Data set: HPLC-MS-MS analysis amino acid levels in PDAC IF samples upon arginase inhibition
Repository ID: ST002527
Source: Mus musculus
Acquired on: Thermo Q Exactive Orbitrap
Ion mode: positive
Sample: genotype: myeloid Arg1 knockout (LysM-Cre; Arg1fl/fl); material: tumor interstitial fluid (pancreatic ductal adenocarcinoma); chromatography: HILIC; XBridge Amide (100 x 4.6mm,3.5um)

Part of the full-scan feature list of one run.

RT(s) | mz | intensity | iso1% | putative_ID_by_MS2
636 | 118.0861 | 1.8e6 | - | C5H12NO2+
643 | 104.1069 | 2.8e6 | 5 |
645 | 184.0730 | 5.6e7 | 5 | C5H15NO4P+
645 | 222.0289 | 6.2e6 | 5 |
646 | 116.0705 | 2.1e6 | - |
646 | 90.0549 | 2.0e6 | - |
649 | 83.0603 | 3.6e6 | - |
661 | 123.0551 | 9.2e5 | - |
667 | 64.0159 | 1.9e6 | - |
670 | 142.0263 | 4.0e6 | - |
670 | 118.0862 | 1.7e6 | - | C5H12NO2+
680 | 83.0603 | 3.0e6 | - |
681 | 118.0861 | 1.8e6 | - | C5H12NO2+
681 | 74.0600 | 1.0e6 | - |
690 | 122.0842 | 1.5e6 | - |
692 | 74.0600 | 1.0e6 | - |
693 | 90.0549 | 2.0e6 | - |
698 | 203.1500 | 1.5e7 | 8 |
698 | 121.0810 | 1.3e6 | - |
699 | 83.0603 | 3.3e6 | - |
705 | 118.0862 | 1.7e6 | - |
705 | 139.1108 | 1.6e6 | - |
705 | 189.1343 | 9.7e5 | - |
707 | 140.1078 | 1.6e8 | 0 |
707 | 122.0844 | 5.8e7 | 0 |
707 | 133.0971 | 5.9e6 | 5 |
707 | 139.1047 | 5.8e6 | - |
707 | 75.0755 | 3.7e6 | - |
707 | 116.0705 | 3.5e6 | 5 | C5H10NO2+
707 | 121.0811 | 2.1e6 | - |
707 | 279.2082 | 1.1e6 | - |
708 | 140.1122 | 8.5e5 | - |
710 | 140.1022 | 1.4e6 | - |
711 | 122.0969 | 2.0e7 | - |
711 | 140.1135 | 1.0e6 | - |
713 | 246.1809 | 6.6e6 | 12 |
713 | 191.1386 | 1.1e6 | 10 |
714 | 75.0755 | 3.7e6 | - |
717 | 83.0603 | 3.5e6 | - |
717 | 90.0549 | 1.9e6 | - |
717 | 118.0861 | 1.8e6 | - |
717 | 137.1034 | 1.2e6 | 3 |
721 | 130.0862 | 6.9e6 | 5 | C6H12NO2+
721 | 357.2488 | 3.2e6 | 16 |
721 | 260.1965 | 1.2e6 | 11 |
721 | 203.2227 | 1.1e6 | 11 |
723 | 148.1159 | 1.8e6 | 6 |
727 | 184.1236 | 1.3e6 | - |
729 | 185.1269 | 3.1e7 | 0 |
729 | 175.1187 | 2.7e7 | 6 | Arginine, C6H14N4O2 [M+H]+
729 | 147.1125 | 2.4e7 | 6 |
729 | 189.1594 | 1.2e7 | 9 |
729 | 155.1267 | 1.2e7 | - |
729 | 137.1034 | 1.7e6 | 6 |
732 | 74.0600 | 8.5e5 | - |
733 | 161.1282 | 4.4e6 | 7 |
735 | 104.1068 | 1.1e6 | - |
742 | 90.0549 | 1.8e6 | - |
748 | 83.0603 | 2.6e6 | - |
765 | 90.0549 | 1.7e6 | - |
766 | 83.0603 | 2.9e6 | - |
777 | 74.0600 | 9.0e5 | - |
783 | 147.1126 | 1.3e6 | - |
785 | 118.0862 | 1.4e6 | - |
788 | 157.1698 | 2.4e6 | 8 |
789 | 118.0862 | 1.4e6 | - |
797 | 90.0549 | 1.4e6 | - |
805 | 118.0862 | 1.4e6 | - |
806 | 74.0600 | 8.6e5 | - |
820 | 118.0862 | 1.4e6 | - | C5H12NO2+
820 | 90.0549 | 1.4e6 | - |
829 | 118.0862 | 1.4e6 | - | C5H12NO2+
831 | 83.0603 | 3.7e6 | - |
837 | 118.0862 | 1.4e6 | - |
843 | 118.0862 | 1.4e6 | - |
857 | 140.1079 | 1.8e6 | - |
865 | 118.0862 | 1.4e6 | - | C5H12NO2+
866 | 83.0603 | 4.2e6 | - |
874 | 83.0603 | 4.4e6 | - |
